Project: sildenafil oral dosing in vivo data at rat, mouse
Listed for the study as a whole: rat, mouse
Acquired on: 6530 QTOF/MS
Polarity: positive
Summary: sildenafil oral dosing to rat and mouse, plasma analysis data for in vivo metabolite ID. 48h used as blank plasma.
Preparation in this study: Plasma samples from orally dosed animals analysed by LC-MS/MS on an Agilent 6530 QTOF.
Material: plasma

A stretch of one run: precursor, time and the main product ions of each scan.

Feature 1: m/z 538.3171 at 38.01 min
Product m/z = 104.1055,184.0729,222.9950,246.0490,345.1718,404.3263,405.1967,406.2086,417.1889,464.2759
Abund = 100,75,36,44,16,12,86,19,45,17

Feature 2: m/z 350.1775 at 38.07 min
Product m/z = 107.0894,120.9735,122.9795,124.9862,126.9773,128.8739,134.9914,149.0112,163.1035,201.0391
Abund = 62,100,70,47,50,49,96,86,47,67

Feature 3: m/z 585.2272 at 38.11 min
Product m/z = 104.1056,166.0703,168.9917,172.8513,189.1135,231.9337,251.9522,252.9501,273.9669,314.0040
Abund = 100,10,10,7,9,7,13,10,25,11

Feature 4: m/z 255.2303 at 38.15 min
Product m/z = 101.9655,116.0493,119.0088,119.0870,120.9559,123.0855,138.0104,144.9577,166.0782,172.9533
Abund = 25,26,22,23,94,32,22,24,23,100

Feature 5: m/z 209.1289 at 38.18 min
Product m/z = 102.9951,104.0024,104.0495,105.0663,116.9979,120.9633,132.9154,134.0582,134.8922,135.0492
Abund = 100,64,87,67,82,78,54,48,81,58

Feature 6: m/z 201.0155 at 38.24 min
Product m/z = 100.9339,104.0580,105.0613,107.0508,115.0560,122.9467,124.0281,132.0781,154.0654,159.0898
Abund = 100,36,30,54,28,42,25,28,54,46

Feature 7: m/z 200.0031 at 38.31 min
Product m/z = 100.9315,109.0612,113.9603,113.9966,116.9765,118.9798,122.9382,154.0783,155.0641,192.8757
Abund = 23,48,100,25,27,29,67,30,43,54

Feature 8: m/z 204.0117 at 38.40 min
Product m/z = 100.9311,101.0404,102.0272,109.0660,116.9754,117.0122,117.0591,121.0857,160.1036,168.8918
Abund = 100,37,22,23,62,26,21,19,18,32

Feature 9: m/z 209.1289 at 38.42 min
Product m/z = 105.0626,109.0943,120.0814,120.9600,121.0821,123.0598,128.0540,134.8956,165.1102,166.0641
Abund = 23,28,33,25,37,31,24,100,23,29

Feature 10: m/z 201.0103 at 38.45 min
Product m/z = 100.9328,100.9757,102.9298,104.0455,108.0558,109.1013,111.0355,115.0522,120.9532,145.0849
Abund = 100,29,30,55,49,35,27,47,44,28

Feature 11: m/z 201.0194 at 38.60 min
Product m/z = 100.9230,100.9602,102.9366,107.0759,120.0419,121.1021,122.9465,130.0582,157.0903,168.0519
Abund = 43,42,42,64,43,39,100,52,45,35

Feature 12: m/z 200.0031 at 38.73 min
Product m/z = 100.9343,108.0406,112.9727,116.9810,117.9870,120.9575,126.9232,153.0427,154.0621,193.9099
Abund = 100,37,47,57,35,92,35,36,48,38

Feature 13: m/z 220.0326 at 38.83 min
Product m/z = 100.9273,101.0161,102.9932,107.0483,109.0928,116.9884,117.0717,117.9970,118.0410,162.1220
Abund = 36,28,36,100,30,69,34,28,75,25

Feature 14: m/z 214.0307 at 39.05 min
Product m/z = 100.9328,105.0727,114.0370,120.9537,121.0320,121.0627,131.9298,133.9299,145.0859,169.9273
Abund = 100,61,77,62,59,34,66,47,35,43

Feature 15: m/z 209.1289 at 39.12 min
Product m/z = 102.9894,105.0640,105.0847,106.0359,107.0539,107.9299,116.9900,121.0842,134.8941,139.0490
Abund = 43,100,94,43,78,60,43,82,51,52

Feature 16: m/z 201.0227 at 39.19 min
Product m/z = 100.9292,100.9741,108.0429,109.0640,109.0927,111.0064,113.9599,113.9832,118.0688,125.0586
Abund = 59,25,28,100,26,55,41,28,25,36

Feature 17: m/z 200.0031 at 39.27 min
Product m/z = 100.9330,102.0326,102.9383,103.0943,108.0414,112.9556,116.9754,120.9491,122.9479,131.0753
Abund = 100,56,20,18,66,27,52,23,29,43

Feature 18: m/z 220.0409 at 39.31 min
Product m/z = 102.0364,102.9995,107.0470,118.0597,120.0870,121.0881,136.0452,147.0997,160.1057,195.0620
Abund = 50,51,100,43,53,93,67,43,92,45

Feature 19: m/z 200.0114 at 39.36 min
Product m/z = 100.9283,101.9479,102.8961,108.0536,116.9741,128.0630,141.0120,141.0717,147.0174,186.0641
Abund = 81,88,27,39,100,29,78,76,56,37

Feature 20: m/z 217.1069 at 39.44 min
Product m/z = 100.9686,104.9587,109.9639,113.9617,116.0647,119.0441,122.9463,123.0771,138.0927,145.0185
Abund = 100,65,81,82,68,98,96,91,64,67

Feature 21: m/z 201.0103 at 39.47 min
Product m/z = 100.9297,100.9505,101.0311,114.9610,120.9492,121.0832,122.9450,130.0598,134.9486,170.0903
Abund = 65,47,100,48,99,32,54,46,34,43

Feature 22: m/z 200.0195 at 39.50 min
Product m/z = 100.9283,102.9358,103.9678,107.0240,108.0363,109.0705,113.9608,127.0484,130.0805,143.9223
Abund = 100,36,25,27,32,64,31,71,35,30

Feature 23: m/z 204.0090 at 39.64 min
Product m/z = 100.9386,102.0297,105.0699,106.9422,115.0310,116.9804,118.9189,120.9519,121.0897,165.0420
Abund = 51,78,52,95,49,100,50,53,61,47

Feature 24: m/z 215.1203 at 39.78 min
Product m/z = 100.9671,102.0316,116.9830,122.0730,122.9726,124.8957,133.9328,135.0600,135.0856,152.8931
Abund = 79,40,71,46,40,86,100,87,48,62

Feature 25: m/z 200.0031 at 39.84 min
Product m/z = 103.0543,108.0456,120.9552,124.9465,153.0612,157.0506,167.0716,167.1037,182.0677,186.8531
Abund = 57,49,55,66,100,34,65,26,41,28

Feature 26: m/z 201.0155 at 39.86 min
Product m/z = 105.0585,108.0400,108.0718,112.9805,114.9520,122.9434,131.0732,143.0762,158.0938,160.1250
Abund = 34,100,45,98,64,48,54,48,68,35

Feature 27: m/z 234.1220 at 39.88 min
Product m/z = 101.9710,111.0798,113.9516,119.0626,121.0936,134.8904,136.9347,158.0946,159.0972,163.0842
Abund = 12,27,17,15,13,100,16,19,16,13

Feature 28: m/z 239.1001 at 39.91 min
Product m/z = 100.9278,107.0484,110.0982,116.9998,120.9573,123.0717,124.8927,138.9621,149.0443,167.0629
Abund = 52,20,100,24,21,26,24,35,20,36
